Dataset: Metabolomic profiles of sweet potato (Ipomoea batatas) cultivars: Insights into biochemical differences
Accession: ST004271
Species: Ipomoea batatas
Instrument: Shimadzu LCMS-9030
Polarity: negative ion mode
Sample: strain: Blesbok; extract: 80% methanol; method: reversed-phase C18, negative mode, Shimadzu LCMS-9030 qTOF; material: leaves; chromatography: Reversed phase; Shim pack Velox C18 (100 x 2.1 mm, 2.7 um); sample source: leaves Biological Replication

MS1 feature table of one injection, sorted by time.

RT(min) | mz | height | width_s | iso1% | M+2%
6.59 | 540.2364 | 8.2e2 | 7 | - | -
6.60 | 549.4265 | 2.4e3 | 2 | 30 | -
6.60 | 723.5237 | 1.7e3 | 1 | - | -
6.60 | 559.2302 | 1.4e3 | 1 | - | -
6.60 | 554.2886 | 9.4e2 | 14 | - | -
6.60 | 559.6643 | 2.3e3 | 5 | - | -
6.60 | 550.4009 | 9.1e2 | 2 | - | -
6.60 | 608.2279 | 8.4e2 | 12 | - | -
6.60 | 562.1115 | 8.2e2 | 3 | - | -
6.61 | 559.8990 | 2.7e3 | 6 | - | -
6.61 | 560.2254 | 2.1e3 | 5 | - | -
6.61 | 559.7431 | 2.0e3 | 5 | 129 | -
6.61 | 559.8121 | 3.1e3 | 5 | - | -
6.61 | 559.9846 | 3.0e3 | 5 | - | -
6.61 | 631.2438 | 3.0e3 | 7 | - | -
6.61 | 527.2549 | 1.4e3 | 7 | - | -
6.61 | 559.7254 | 2.2e3 | 5 | 108 | -
6.61 | 549.4375 | 2.1e3 | 1 | - | -
6.61 | 560.6126 | 1.9e3 | 5 | - | -
6.61 | 513.4482 | 9.4e2 | 4 | - | -
6.62 | 616.2364 | 8.9e2 | 6 | - | -
6.62 | 560.5570 | 2.6e3 | 5 | - | -
6.62 | 627.3014 | 1.9e3 | 7 | - | -
6.62 | 560.6422 | 1.8e3 | 3 | - | -
6.62 | 551.4045 | 1.2e3 | 6 | - | -
6.62 | 562.5805 | 8.0e2 | 2 | - | -
6.62 | 559.6932 | 2.5e3 | 4 | 45 | -
6.62 | 683.2211 | 8.4e2 | 5 | - | -
6.62 | 661.2391 | 8.2e2 | 9 | - | -
6.63 | 561.0346 | 3.2e3 | 4 | - | -
6.63 | 559.9291 | 2.9e3 | 5 | 52 | -
6.63 | 560.1663 | 2.9e3 | 4 | - | -
6.63 | 559.7802 | 2.0e3 | 5 | 141 | -
6.63 | 249.1498 | 1.2e3 | 4 | - | -
6.63 | 625.2990 | 1.2e3 | 6 | - | -
6.63 | 561.1991 | 1.2e3 | 5 | - | -
6.63 | 561.8734 | 1.0e3 | 4 | - | -
6.63 | 559.7092 | 8.9e2 | 2 | - | -
6.63 | 562.8499 | 8.8e2 | 4 | - | -
6.64 | 723.5316 | 2.3e3 | 2 | - | -
6.64 | 559.5665 | 1.7e3 | 3 | - | -
6.64 | 632.2473 | 1.6e3 | 7 | - | -
6.64 | 562.9513 | 1.0e3 | 3 | - | -
6.64 | 628.3051 | 9.8e2 | 2 | - | -
6.64 | 549.4374 | 2.1e3 | 2 | - | -
6.64 | 437.2316 | 1.0e3 | 9 | - | -
6.64 | 564.3311 | 8.2e2 | 2 | - | -
6.64 | 561.8459 | 1.9e3 | 4 | - | -
6.64 | 559.6427 | 1.6e3 | 7 | - | -
6.64 | 549.4040 | 1.5e3 | 14 | - | -
6.64 | 559.2102 | 9.5e2 | 1 | - | -
6.65 | 561.0053 | 2.6e3 | 6 | - | -
6.66 | 559.5302 | 2.3e3 | 4 | 111 | -
6.66 | 560.6680 | 1.5e3 | 3 | - | -
6.66 | 724.5298 | 1.3e3 | 2 | - | -
6.66 | 550.4072 | 1.1e3 | 2 | - | -
6.66 | 562.1127 | 9.3e2 | 3 | - | -
6.66 | 559.5588 | 2.0e3 | 2 | - | -
6.66 | 777.3015 | 1.1e3 | 4 | - | -
6.66 | 112.9851 | 7.9e2 | 15 | - | -
6.67 | 560.1259 | 9.1e2 | 1 | - | -
6.67 | 550.4415 | 8.4e2 | 2 | - | -
6.67 | 277.1538 | 8.2e2 | 2 | - | -
6.67 | 560.0788 | 1.5e3 | 2 | - | -
6.67 | 559.2276 | 1.3e3 | 2 | - | -
6.68 | 560.0211 | 1.4e3 | 2 | - | -
6.68 | 724.5112 | 1.1e3 | 3 | - | -
6.68 | 559.9205 | 1.7e3 | 2 | - | -
6.68 | 723.5651 | 1.6e3 | 3 | - | -
6.68 | 564.3222 | 1.2e3 | 5 | - | -
6.68 | 325.2173 | 9.4e2 | 5 | - | -
6.68 | 560.4914 | 1.7e3 | 2 | - | -
6.69 | 578.1447 | 1.8e3 | 1 | - | -
6.69 | 293.2128 | 1.3e3 | 4 | - | -
6.69 | 559.8790 | 2.2e3 | 1 | - | -
6.70 | 559.4573 | 2.4e3 | 3 | - | -
6.70 | 636.2335 | 9.1e2 | 6 | - | -
6.70 | 577.7099 | 2.1e3 | 2 | - | -
6.70 | 559.5951 | 8.2e2 | 1 | - | -
6.71 | 503.2428 | 2.6e3 | 8 | 27 | -
6.71 | 714.2461 | 9.8e2 | 2 | - | -
6.72 | 576.9033 | 8.4e2 | 2 | - | -
6.72 | 597.2892 | 1.5e3 | 6 | - | -
6.72 | 786.3309 | 1.0e3 | 6 | - | -
6.73 | 689.3530 | 1.5e3 | 6 | - | -
6.73 | 593.3923 | 1.1e3 | 2 | - | -
6.73 | 579.9114 | 2.1e3 | 2 | - | -
6.73 | 136.8914 | 9.5e2 | 10 | - | -
6.73 | 580.0320 | 2.2e3 | 12 | - | -
6.73 | 581.0041 | 1.6e3 | 8 | - | -
6.74 | 701.3884 | 1.6e3 | 5 | - | -
6.74 | 582.2811 | 1.3e3 | 8 | - | -
6.74 | 580.8453 | 1.2e3 | 4 | - | -
6.74 | 581.5883 | 8.0e2 | 14 | - | -
6.74 | 593.4151 | 3.2e3 | 2 | - | -
6.74 | 477.2822 | 2.6e3 | 6 | - | -
6.74 | 785.3293 | 2.4e3 | 4 | - | -
6.74 | 579.8325 | 2.4e3 | 4 | - | -
6.74 | 579.5093 | 2.3e3 | 13 | - | -
6.74 | 531.3087 | 1.5e3 | 6 | - | -
6.74 | 645.3911 | 1.2e3 | 2 | - | -
6.75 | 578.7621 | 3.0e3 | 10 | 46 | -
6.75 | 578.6465 | 2.7e3 | 11 | - | -
6.75 | 579.3591 | 2.1e3 | 9 | - | -
6.75 | 580.9743 | 1.6e3 | 9 | - | -
6.75 | 574.8014 | 1.2e3 | 1 | - | -
6.75 | 580.8944 | 1.2e3 | 13 | - | -
6.75 | 574.7392 | 1.1e3 | 2 | - | -
6.75 | 576.2617 | 1.1e3 | 1 | - | -
6.75 | 574.3682 | 8.4e2 | 2 | - | -
6.75 | 678.1985 | 3.0e3 | 12 | - | -
6.75 | 581.0931 | 9.4e2 | 11 | - | -
6.75 | 767.3699 | 8.2e2 | 4 | - | -
6.75 | 575.1550 | 1.6e3 | 3 | - | -
6.75 | 580.5478 | 1.4e3 | 13 | - | -
6.75 | 574.7751 | 8.5e2 | 2 | - | -
6.76 | 693.1995 | 2.9e3 | 8 | - | -
6.76 | 578.6726 | 2.1e3 | 6 | - | -
6.76 | 574.6485 | 1.3e3 | 2 | - | -
6.76 | 594.4386 | 1.0e3 | 6 | - | -
6.76 | 581.3903 | 9.9e2 | 7 | - | -
6.76 | 581.4456 | 9.8e2 | 3 | - | -
6.76 | 574.9995 | 8.9e2 | 2 | - | -
6.76 | 581.4772 | 8.6e2 | 9 | - | -
6.76 | 581.1515 | 7.9e2 | 4 | 49 | -
6.76 | 575.8003 | 7.9e2 | 2 | - | -
6.76 | 579.8012 | 1.9e3 | 2 | - | -
6.76 | 579.2140 | 2.8e3 | 4 | 80 | -
6.77 | 582.0069 | 8.1e2 | 9 | - | -
6.77 | 574.7291 | 1.0e3 | 2 | - | -
6.77 | 581.1236 | 8.6e2 | 14 | - | -
6.77 | 581.4209 | 8.2e2 | 11 | - | -
6.77 | 581.0308 | 1.2e3 | 13 | - | -
6.78 | 579.9418 | 2.3e3 | 13 | - | -
6.78 | 580.9271 | 1.6e3 | 7 | - | -
6.78 | 574.4975 | 9.0e2 | 2 | - | -
6.78 | 579.4749 | 2.7e3 | 13 | - | -
6.78 | 577.6072 | 2.7e3 | 11 | - | -
6.79 | 578.5891 | 3.0e3 | 12 | 25 | -
6.79 | 580.0623 | 2.0e3 | 10 | 47 | -
6.79 | 581.5526 | 9.8e2 | 14 | - | -
6.79 | 594.1344 | 8.7e2 | 2 | - | -
6.79 | 582.0398 | 7.9e2 | 12 | - | -
6.79 | 578.3647 | 2.9e3 | 11 | 132 | -
6.79 | 574.7982 | 1.0e3 | 2 | - | -
6.79 | 579.1862 | 3.4e3 | 9 | - | -
6.79 | 575.2096 | 9.2e2 | 2 | - | -
6.79 | 581.5124 | 9.2e2 | 12 | - | -
6.80 | 679.1962 | 2.9e3 | 15 | 37 | 40
6.80 | 134.8943 | 2.5e3 | 15 | - | -
6.80 | 718.1932 | 1.8e3 | 16 | - | -
6.80 | 579.6219 | 1.2e3 | 6 | - | -
6.80 | 574.8967 | 1.1e3 | 1 | - | -
6.80 | 594.0442 | 9.1e2 | 2 | - | -
6.80 | 579.8104 | 2.9e3 | 2 | 27 | -
6.80 | 579.8726 | 2.8e3 | 3 | - | -
6.80 | 694.2021 | 1.3e3 | 8 | 51 | -
6.80 | 575.3031 | 1.0e3 | 2 | - | -
6.80 | 578.5339 | 3.3e3 | 13 | - | -
6.80 | 661.2617 | 2.7e3 | 11 | - | -
6.80 | 579.9729 | 2.5e3 | 12 | - | -
6.80 | 580.3981 | 2.0e3 | 14 | - | -
6.80 | 565.2699 | 1.6e3 | 14 | - | -
6.80 | 574.9520 | 1.4e3 | 2 | - | -
6.80 | 580.1999 | 1.3e3 | 10 | - | -
6.80 | 576.4555 | 8.2e2 | 2 | - | -
6.81 | 200.8587 | 1.1e3 | 15 | - | -
6.81 | 574.6329 | 8.9e2 | 4 | - | -
6.81 | 579.5757 | 1.8e3 | 8 | - | -
6.81 | 580.5840 | 1.3e3 | 6 | - | -
6.81 | 574.7086 | 8.9e2 | 2 | - | -
6.82 | 578.6200 | 3.3e3 | 12 | - | -
6.82 | 580.4756 | 1.8e3 | 11 | - | -
6.82 | 553.2979 | 1.7e3 | 3 | - | -
6.82 | 580.5117 | 1.6e3 | 13 | - | -
6.82 | 594.4025 | 1.5e3 | 2 | - | -
6.82 | 579.7396 | 1.1e3 | 11 | - | -
6.82 | 717.1881 | 2.7e3 | 20 | - | -
6.82 | 574.3649 | 9.6e2 | 2 | - | -
6.83 | 515.3235 | 2.3e3 | 5 | 26 | -
6.83 | 579.6573 | 2.0e3 | 1 | - | -
6.83 | 579.7055 | 1.2e3 | 14 | - | -
6.83 | 662.2618 | 1.2e3 | 7 | - | -
6.83 | 574.5917 | 1.0e3 | 3 | - | -
6.83 | 731.2042 | 2.3e3 | 16 | 49 | -
6.83 | 580.0032 | 2.2e3 | 13 | - | -
6.83 | 637.2269 | 1.2e3 | 16 | - | -
6.83 | 604.2350 | 8.2e2 | 6 | - | -
6.83 | 781.2318 | 9.4e2 | 21 | - | -
6.84 | 713.2448 | 3.2e3 | 21 | - | -
6.84 | 299.2594 | 1.4e3 | 9 | - | -
6.84 | 577.7089 | 3.1e3 | 9 | - | -
6.84 | 348.2542 | 7.8e2 | 5 | - | -
6.85 | 593.3942 | 1.7e3 | 4 | - | -
6.85 | 635.2293 | 2.3e3 | 20 | 32 | -
6.85 | 593.4071 | 1.4e3 | 1 | - | -
6.85 | 575.2539 | 1.0e3 | 5 | - | -
6.86 | 654.3797 | 1.1e3 | 6 | - | -
6.86 | 613.3002 | 8.1e2 | 5 | - | -
6.86 | 576.3318 | 1.3e3 | 10 | - | -
6.87 | 309.1744 | 3.3e3 | 11 | - | -
6.87 | 576.9630 | 1.1e3 | 3 | - | -
6.87 | 577.8651 | 3.2e3 | 6 | - | -
6.87 | 785.3288 | 3.0e3 | 6 | - | -
6.87 | 653.3769 | 2.7e3 | 6 | - | -
6.87 | 767.3697 | 1.0e3 | 7 | - | -
6.87 | 689.3544 | 2.1e3 | 5 | 33 | 41
6.87 | 580.1393 | 1.2e3 | 3 | - | -
6.88 | 579.8838 | 2.8e3 | 1 | - | -
6.88 | 576.2034 | 2.2e3 | 7 | - | -
6.88 | 579.8394 | 3.2e3 | 1 | 34 | -
6.88 | 697.2287 | 1.6e3 | 19 | - | -
6.88 | 580.1177 | 1.4e3 | 2 | - | -
6.88 | 747.1829 | 8.6e2 | 11 | - | -
6.89 | 576.9050 | 1.2e3 | 1 | - | -
6.89 | 478.2850 | 1.1e3 | 6 | - | -
6.89 | 574.9413 | 8.0e2 | 3 | - | -
6.89 | 579.4176 | 3.0e3 | 5 | - | -
6.89 | 555.2721 | 1.3e3 | 9 | - | -
6.89 | 544.2666 | 1.2e3 | 5 | - | -
6.89 | 582.0723 | 8.7e2 | 10 | - | -
6.89 | 531.3091 | 8.5e2 | 6 | - | -
6.89 | 786.3322 | 1.3e3 | 6 | - | -
6.90 | 576.8533 | 1.2e3 | 2 | - | -
6.90 | 579.9125 | 2.6e3 | 8 | - | -
6.90 | 771.3138 | 1.5e3 | 5 | - | -
6.90 | 503.2428 | 2.6e3 | 10 | - | -
6.90 | 575.1909 | 1.4e3 | 6 | - | -
6.90 | 719.1951 | 9.7e2 | 20 | - | -
6.91 | 574.1891 | 2.1e3 | 7 | - | -
6.91 | 574.8933 | 8.0e2 | 1 | - | -
6.91 | 577.8483 | 1.8e3 | 2 | - | -
6.92 | 579.3890 | 2.7e3 | 3 | - | -
6.92 | 605.2294 | 1.4e3 | 8 | - | -
6.92 | 714.2489 | 1.2e3 | 19 | - | -
6.92 | 593.3899 | 9.2e2 | 2 | - | -
6.92 | 577.7243 | 1.3e3 | 4 | - | -
6.92 | 279.2329 | 8.4e2 | 13 | - | -
6.93 | 577.8321 | 3.0e3 | 3 | - | -
6.93 | 715.3695 | 8.5e2 | 4 | - | -
6.93 | 564.4725 | 8.4e2 | 2 | - | -
6.94 | 573.2906 | 1.4e3 | 4 | - | -
6.94 | 679.3927 | 9.6e2 | 6 | - | -
6.94 | 504.2455 | 8.8e2 | 9 | - | -
6.94 | 863.3883 | 2.5e3 | 12 | 60 | -
6.94 | 577.5526 | 2.4e3 | 4 | - | -
6.94 | 552.3039 | 1.7e3 | 6 | - | -
6.94 | 561.4792 | 1.4e3 | 4 | - | -
6.94 | 613.3008 | 8.2e2 | 6 | - | -
6.95 | 578.2176 | 1.7e3 | 3 | - | -
6.95 | 811.3460 | 1.0e3 | 5 | - | -
6.95 | 578.0510 | 2.3e3 | 3 | - | -
6.95 | 577.5141 | 1.8e3 | 2 | - | -
6.95 | 648.2689 | 1.4e3 | 6 | - | -
6.96 | 561.4610 | 1.6e3 | 3 | - | -
6.96 | 279.1637 | 1.6e3 | 8 | - | -
6.96 | 578.5109 | 1.5e3 | 2 | - | -
6.96 | 542.2515 | 2.2e3 | 16 | - | -
6.96 | 578.0956 | 2.1e3 | 4 | - | -
6.97 | 578.2342 | 1.0e3 | 4 | - | -
6.97 | 580.0313 | 1.1e3 | 2 | - | -
6.98 | 578.3779 | 1.5e3 | 4 | - | -
6.98 | 578.5028 | 1.3e3 | 2 | - | -
6.98 | 578.5495 | 1.5e3 | 3 | - | -
6.98 | 515.7024 | 8.3e2 | 22 | - | -
6.99 | 596.2835 | 1.1e3 | 6 | - | -
6.99 | 621.2399 | 7.9e2 | 4 | - | -
6.99 | 579.4176 | 1.8e3 | 6 | - | -
6.99 | 578.5845 | 1.5e3 | 2 | - | -
6.99 | 580.0992 | 1.1e3 | 3 | - | -
6.99 | 636.2307 | 8.8e2 | 3 | - | -
6.99 | 620.1951 | 8.8e2 | 8 | - | -
6.99 | 577.8451 | 1.7e3 | 3 | 139 | -
6.99 | 604.2355 | 9.7e2 | 5 | - | -
7.00 | 661.2622 | 2.7e3 | 9 | 42 | -
7.00 | 577.4940 | 1.3e3 | 2 | - | -
7.00 | 578.6201 | 8.0e2 | 1 | - | -
7.00 | 578.4091 | 2.9e3 | 3 | - | -
7.00 | 577.9367 | 2.0e3 | 1 | - | -
7.00 | 578.8578 | 1.9e3 | 2 | - | -
7.00 | 578.0629 | 1.6e3 | 2 | - | -
7.00 | 577.5326 | 1.5e3 | 3 | - | -
7.01 | 577.0361 | 1.2e3 | 1 | - | -
7.01 | 577.7656 | 1.1e3 | 3 | - | -
7.01 | 578.9893 | 1.3e3 | 2 | - | -
7.02 | 577.6492 | 9.4e2 | 1 | - | -
7.02 | 679.3889 | 8.9e2 | 3 | - | -
7.02 | 578.0223 | 1.1e3 | 2 | - | -
7.02 | 295.2281 | 1.3e3 | 6 | - | -
7.02 | 572.2978 | 1.0e3 | 6 | - | -
7.03 | 578.2337 | 1.1e3 | 2 | - | -
7.03 | 679.3936 | 1.1e3 | 5 | - | -
7.03 | 577.5764 | 9.6e2 | 3 | 98 | -
7.03 | 579.1917 | 8.7e2 | 2 | - | -
7.03 | 715.3698 | 8.6e2 | 5 | - | -
7.04 | 578.1998 | 1.2e3 | 2 | - | -
7.04 | 577.5924 | 9.0e2 | 1 | - | -
7.04 | 577.4160 | 3.2e3 | 5 | - | -
7.05 | 515.2005 | 1.3e3 | 13 | - | -
7.05 | 577.1662 | 2.2e3 | 1 | - | -
7.05 | 311.2019 | 9.7e2 | 4 | - | -
7.05 | 543.1470 | 8.9e2 | 8 | - | -
7.05 | 511.2086 | 1.8e3 | 7 | - | -
7.05 | 499.2089 | 1.4e3 | 13 | 41 | -
7.05 | 578.3951 | 1.2e3 | 2 | - | -
7.05 | 577.2069 | 1.0e3 | 3 | - | -
7.05 | 555.2735 | 9.5e2 | 4 | - | -
7.06 | 578.4220 | 1.6e3 | 1 | - | -
7.06 | 632.3199 | 2.4e3 | 9 | - | -
7.06 | 651.2807 | 9.2e2 | 8 | - | -
7.07 | 636.2623 | 2.7e3 | 8 | - | -
7.07 | 577.1137 | 1.0e3 | 2 | - | -
7.07 | 633.3230 | 8.0e2 | 8 | - | -
7.08 | 764.5283 | 2.5e3 | 8 | - | -
7.08 | 519.2737 | 1.5e3 | 9 | - | -
7.08 | 650.2780 | 1.8e3 | 8 | - | -
7.08 | 566.3379 | 2.3e3 | 8 | - | -
7.08 | 637.2646 | 1.3e3 | 9 | - | -
7.09 | 616.3029 | 1.0e3 | 9 | - | -
7.09 | 768.5245 | 8.9e2 | 7 | - | -
7.09 | 760.5346 | 9.7e2 | 7 | - | -
7.09 | 531.3186 | 2.5e3 | 5 | 31 | -
7.09 | 766.5269 | 2.0e3 | 7 | - | -
7.09 | 577.1677 | 9.8e2 | 2 | - | -
7.10 | 577.1295 | 1.1e3 | 1 | - | -
7.10 | 762.5305 | 1.9e3 | 7 | - | -
7.10 | 556.3015 | 1.0e3 | 9 | - | -
7.11 | 554.3028 | 2.5e3 | 8 | - | -
7.11 | 275.1692 | 1.0e3 | 9 | - | -
7.12 | 701.3564 | 2.1e3 | 10 | 54 | -
7.12 | 419.2210 | 1.9e3 | 10 | 28 | -
7.12 | 527.3006 | 1.0e3 | 5 | - | -
7.13 | 993.4036 | 8.2e2 | 2 | - | -
7.15 | 379.1566 | 1.4e3 | 10 | - | -
7.15 | 907.4578 | 9.0e2 | 5 | - | -
7.15 | 540.3323 | 9.0e2 | 5 | - | -
7.16 | 621.2377 | 2.0e3 | 5 | 40 | -
7.17 | 375.1855 | 1.9e3 | 6 | 36 | -
7.17 | 443.3602 | 8.8e2 | 2 | - | -
7.17 | 513.3228 | 8.1e2 | 6 | - | -
7.19 | 580.1138 | 1.2e3 | 1 | - | -
7.20 | 580.1651 | 1.4e3 | 1 | - | -
7.20 | 595.5766 | 9.1e2 | 2 | - | -
7.20 | 699.2461 | 8.0e2 | 6 | - | -
7.20 | 579.9998 | 8.3e2 | 3 | - | -
7.20 | 596.4755 | 1.3e3 | 1 | - | -
7.20 | 581.4127 | 1.3e3 | 6 | - | -
7.21 | 869.3755 | 1.6e3 | 12 | - | -
7.21 | 579.8726 | 1.6e3 | 1 | 28 | -
7.21 | 596.1809 | 9.6e2 | 3 | - | -
7.21 | 733.2192 | 9.3e2 | 6 | - | -
7.21 | 271.2279 | 1.4e3 | 6 | - | -
7.21 | 595.7286 | 1.4e3 | 2 | - | -
7.21 | 596.8336 | 8.2e2 | 5 | - | -
7.21 | 648.2768 | 3.0e3 | 11 | 43 | -
7.21 | 580.1299 | 2.2e3 | 3 | - | -
7.21 | 595.9655 | 1.0e3 | 3 | - | -
7.21 | 580.0922 | 9.8e2 | 2 | - | -
7.21 | 579.6635 | 8.2e2 | 2 | - | -
7.22 | 695.2158 | 2.0e3 | 5 | - | -
7.22 | 580.2287 | 1.4e3 | 2 | - | -
7.22 | 637.2437 | 1.4e3 | 7 | - | -
7.22 | 596.2127 | 1.0e3 | 5 | - | -
7.22 | 665.2823 | 9.7e2 | 9 | - | -
7.22 | 679.2112 | 9.4e2 | 6 | - | -
7.22 | 580.1930 | 1.6e3 | 2 | - | -
7.22 | 595.5493 | 1.3e3 | 3 | - | -
7.22 | 735.2093 | 9.3e2 | 5 | 59 | -
7.22 | 595.9158 | 8.5e2 | 5 | - | -
7.22 | 597.0687 | 7.9e2 | 4 | 101 | -
7.23 | 596.8652 | 9.4e2 | 5 | - | -
7.23 | 595.6136 | 8.6e2 | 4 | - | -
7.23 | 697.2178 | 8.4e2 | 5 | - | -
7.23 | 581.4344 | 8.0e2 | 3 | - | -
7.23 | 580.1665 | 1.9e3 | 2 | - | -
7.23 | 719.2037 | 1.1e3 | 6 | - | -
7.23 | 579.4998 | 1.0e3 | 2 | - | -
7.23 | 580.8952 | 9.9e2 | 3 | 114 | -
7.23 | 596.9814 | 8.7e2 | 2 | - | -
7.23 | 597.1046 | 8.6e2 | 1 | - | -
7.23 | 596.9189 | 8.3e2 | 4 | - | -
7.23 | 653.2493 | 1.0e3 | 6 | - | -
7.23 | 595.8319 | 9.6e2 | 2 | - | -
7.23 | 870.3804 | 9.1e2 | 7 | - | -
7.23 | 596.6163 | 8.3e2 | 2 | - | -
7.23 | 596.8050 | 8.1e2 | 6 | - | -
7.23 | 580.7207 | 7.9e2 | 10 | - | -
7.24 | 596.5721 | 1.6e3 | 2 | - | -
7.24 | 595.5399 | 1.0e3 | 1 | - | -
7.24 | 696.2179 | 9.6e2 | 5 | - | -
7.24 | 749.2204 | 9.2e2 | 2 | - | -
7.24 | 681.2117 | 9.0e2 | 5 | - | -
7.24 | 580.7507 | 8.9e2 | 4 | - | -
7.24 | 596.2485 | 8.8e2 | 3 | - | -
7.24 | 596.4134 | 1.5e3 | 5 | - | -
7.24 | 580.5201 | 1.3e3 | 5 | - | -
7.24 | 579.7833 | 1.1e3 | 1 | - | -
7.24 | 580.9778 | 1.1e3 | 5 | - | -
7.24 | 581.1818 | 9.0e2 | 3 | - | -
7.24 | 580.2352 | 9.0e2 | 2 | - | -
